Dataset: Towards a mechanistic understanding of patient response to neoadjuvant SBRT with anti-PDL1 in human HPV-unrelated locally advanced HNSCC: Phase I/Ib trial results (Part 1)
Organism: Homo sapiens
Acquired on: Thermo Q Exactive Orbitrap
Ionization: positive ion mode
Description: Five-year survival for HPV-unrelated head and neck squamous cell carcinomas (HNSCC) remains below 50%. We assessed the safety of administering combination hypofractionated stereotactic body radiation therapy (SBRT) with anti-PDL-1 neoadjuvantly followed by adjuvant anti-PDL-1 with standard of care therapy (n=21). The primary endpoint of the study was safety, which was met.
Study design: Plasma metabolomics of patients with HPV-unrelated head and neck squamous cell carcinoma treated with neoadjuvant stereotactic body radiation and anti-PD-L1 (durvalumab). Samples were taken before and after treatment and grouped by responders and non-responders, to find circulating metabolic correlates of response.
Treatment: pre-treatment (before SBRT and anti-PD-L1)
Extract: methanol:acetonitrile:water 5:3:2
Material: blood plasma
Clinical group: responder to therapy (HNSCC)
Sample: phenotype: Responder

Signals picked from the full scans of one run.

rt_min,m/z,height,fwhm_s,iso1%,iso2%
2.14,233.078,1.4e4,5,-,-
2.14,263.081,1.4e4,2,-,-
2.14,137.133,1.2e4,5,-,-
2.14,122.925,1.2e4,8,-,-
2.14,422.326,9.8e3,3,-,-
2.14,521.238,9.7e3,3,-,-
2.14,201.185,9.5e3,3,-,-
2.14,213.196,7.7e3,3,-,-
2.14,297.075,7.6e3,2,-,-
2.14,183.174,5.3e3,4,-,-
2.14,237.185,3.9e3,4,-,-
2.14,437.193,4.3e4,4,24,-
2.14,281.138,2.7e4,4,-,-
2.14,585.270,1.9e4,3,-,-
2.14,83.082,1.4e4,3,-,-
2.14,299.149,8.6e3,3,-,-
2.14,792.552,5.5e3,5,-,-
2.15,212.201,8.9e4,3,-,-
2.15,72.045,5.8e4,2,-,-
2.16,248.059,4.3e3,2,-,-
2.17,398.326,3.0e4,3,30,-
2.17,258.279,1.1e4,3,-,-
2.17,296.295,6.6e3,9,-,-
2.18,256.300,1.1e5,4,23,-
2.18,302.232,1.4e4,3,-,-
2.18,170.096,8.1e3,11,-,-
2.18,285.206,7.2e3,3,-,-
2.18,307.188,5.6e3,2,-,-
2.18,448.342,8.4e3,2,-,-
2.18,358.277,4.6e3,2,-,-
2.19,144.138,4.8e3,6,-,-
2.20,149.060,9.2e3,3,-,-
2.20,299.140,8.1e3,4,-,-
2.22,424.342,1.6e5,3,22,-
2.22,279.206,1.8e4,2,-,-
2.22,298.347,1.4e4,2,-,-
2.22,195.102,1.2e4,4,-,-
2.22,332.331,8.1e3,3,-,-
2.22,162.076,6.3e3,5,-,-
2.22,174.149,6.1e3,9,-,-
2.22,281.165,4.4e4,3,20,-
2.22,174.128,5.5e3,7,-,-
2.22,227.200,5.1e3,4,-,-
2.24,616.176,1.2e4,10,-,-
2.24,167.129,5.1e3,5,-,-
2.26,118.065,6.5e3,2,-,-
2.26,207.088,6.2e3,2,-,-
2.26,170.118,6.0e3,8,-,-
2.26,140.127,6.5e3,6,-,-
2.26,207.033,6.3e3,7,-,-
2.26,111.044,5.6e3,5,-,-
2.26,171.138,5.6e3,4,-,-
2.27,80.038,9.3e3,5,-,-
2.27,269.107,7.4e3,11,-,-
2.27,182.081,5.6e3,10,-,-
2.28,267.172,5.9e4,2,-,-
2.28,140.011,1.1e4,2,-,-
2.28,98.985,9.4e3,3,-,-
2.29,431.315,1.7e4,2,-,-
2.29,235.169,1.2e4,3,-,-
2.29,450.358,8.0e3,3,-,-
2.29,144.138,7.0e3,4,-,-
2.29,315.093,5.8e3,5,-,-
2.29,86.097,4.6e4,2,-,-
2.29,83.487,2.8e4,2,-,-
2.29,83.040,2.3e4,10,-,-
2.29,253.227,2.1e4,4,-,-
2.29,281.247,1.5e4,11,-,-
2.29,200.201,1.1e4,12,-,-
2.29,798.540,9.7e3,2,-,-
2.29,96.922,8.9e3,10,-,-
2.29,232.985,7.5e3,7,-,-
2.29,215.128,6.5e3,8,-,-
2.30,332.331,4.0e4,3,34,-
2.30,163.075,1.3e4,2,-,-
2.30,391.109,6.2e3,5,-,-
2.31,402.358,1.9e4,2,-,-
2.32,94.053,3.3e4,6,-,-
2.32,119.082,7.5e3,7,-,-
2.32,167.082,7.4e3,2,-,-
2.32,400.342,1.0e5,4,-,-
2.32,399.250,1.9e4,2,-,-
2.32,81.018,1.4e4,22,-,-
2.32,87.045,1.1e4,15,-,-
2.32,170.117,1.0e4,5,-,-
2.32,209.154,1.0e4,10,-,-
2.32,162.066,9.7e3,4,-,-
2.32,162.076,8.3e3,2,-,-
2.33,89.060,1.1e4,10,-,-
2.33,85.062,7.7e3,4,-,-
2.34,141.015,1.1e4,7,-,-
2.34,356.070,9.3e3,12,-,-
2.34,154.050,8.5e3,6,-,-
2.34,178.081,7.7e3,3,-,-
2.34,145.985,6.4e3,4,-,-
2.34,127.112,6.1e3,4,-,-
2.35,79.022,2.3e5,30,-,-
2.35,155.093,1.9e4,6,-,-
2.35,190.050,1.8e4,2,-,-
2.35,180.065,7.2e3,12,-,-
2.35,118.063,6.2e3,3,-,-
2.36,426.357,2.8e5,3,32,-
2.36,279.159,1.2e5,2,17,-
2.36,149.023,1.1e5,2,-,-
2.36,83.082,2.3e4,2,-,-
2.36,205.086,2.2e4,3,-,-
2.36,272.258,1.5e4,6,-,-
2.36,76.059,1.5e4,23,-,-
2.36,776.605,9.5e3,3,-,-
2.36,155.107,8.6e3,4,-,-
2.36,157.080,8.6e3,9,-,-
2.36,144.138,7.6e3,4,-,-
2.36,132.085,9.5e3,3,-,-
2.36,538.149,9.3e3,7,-,-
2.36,215.128,8.0e3,6,-,-
2.38,83.037,8.0e3,6,-,-
2.38,85.068,2.0e4,8,-,-
2.38,82.639,1.7e4,5,-,-
2.38,115.076,1.5e4,20,-,-
2.38,122.084,1.0e4,8,-,-
2.38,134.045,9.2e3,16,-,-
2.38,67.030,7.8e3,6,-,-
2.39,104.107,2.5e5,3,-,-
2.39,326.378,3.0e4,2,-,-
2.39,146.117,2.5e4,6,-,-
2.39,284.331,2.0e4,3,-,-
2.39,181.026,1.2e4,17,-,-
2.39,145.097,1.2e4,27,-,-
2.39,556.173,8.5e3,5,-,-
2.39,140.035,7.4e3,12,-,-
2.40,298.082,1.9e4,14,-,-
2.40,269.211,1.5e4,12,-,-
2.40,299.079,1.5e4,31,-,-
2.40,611.167,1.5e4,25,-,-
2.40,168.065,1.5e4,34,-,-
2.40,465.128,1.4e4,24,-,-
2.40,142.050,1.4e4,12,-,-
2.40,130.098,1.3e4,21,-,-
2.40,118.065,1.3e4,8,-,-
2.40,595.156,1.3e4,8,-,-
2.40,206.058,1.1e4,10,-,-
2.40,162.066,1.1e4,4,-,-
2.40,669.175,1.1e4,14,-,-
2.40,299.062,1.1e4,13,-,-
2.40,129.046,1.1e4,10,-,-
2.40,248.059,1.1e4,4,-,-
2.40,160.097,9.9e3,16,-,-
2.40,137.065,9.3e3,13,-,-
2.40,142.082,9.0e3,3,-,-
2.40,151.070,8.3e3,6,-,-
2.40,140.036,7.8e3,8,-,-
2.40,186.131,7.6e3,3,-,-
2.40,114.079,6.9e3,5,-,-
2.40,125.071,1.4e5,11,-,-
2.40,86.072,9.8e3,7,-,-
2.40,230.103,7.9e3,5,-,-
2.41,112.063,8.2e4,9,-,-
2.41,390.112,1.4e4,18,-,-
2.41,161.078,1.1e4,8,-,-
2.41,256.263,9.5e3,16,-,-
2.41,127.062,8.8e3,6,-,-
2.41,162.077,8.5e3,4,-,-
2.41,219.123,8.5e3,6,-,-
2.41,171.138,8.4e3,5,-,-
2.42,128.045,1.6e4,14,-,-
2.42,356.070,1.2e4,9,-,-
2.42,207.033,1.0e4,4,-,-
2.42,156.102,8.8e3,20,-,-
2.42,219.107,8.8e3,4,-,-
2.42,257.114,8.5e3,3,-,-
2.42,264.090,2.1e4,8,-,-
2.42,595.135,1.4e4,6,-,-
2.42,128.107,1.4e4,12,-,-
2.42,241.074,9.5e3,12,-,-
2.42,196.091,9.0e3,7,-,-
2.43,170.081,1.1e4,38,-,-
2.43,96.922,1.0e4,9,-,-
2.43,192.088,7.3e3,3,-,-
2.44,82.639,2.9e4,11,-,-
2.44,85.068,1.6e4,3,-,-
2.44,185.941,1.5e4,12,-,-
2.44,228.232,1.4e4,19,-,-
2.44,391.284,1.3e4,12,-,-
2.44,135.003,1.2e4,13,-,-
2.44,114.043,1.2e4,15,-,-
2.44,118.065,1.2e4,5,-,-
2.44,180.065,1.1e4,4,-,-
2.44,139.158,1.1e4,7,-,-
2.44,151.087,8.3e3,5,-,-
2.45,168.113,1.2e4,7,-,-
2.46,773.588,3.2e4,3,-,-
2.46,83.040,2.2e4,4,-,-
2.46,798.538,1.8e4,9,-,-
2.46,523.358,1.3e4,4,-,-
2.46,795.571,1.2e4,6,-,-
2.46,254.248,1.2e4,8,-,-
2.46,103.087,1.2e4,15,-,-
2.46,85.062,1.0e4,4,-,-
2.46,797.585,9.8e3,6,-,-
2.46,744.552,8.5e3,5,-,-
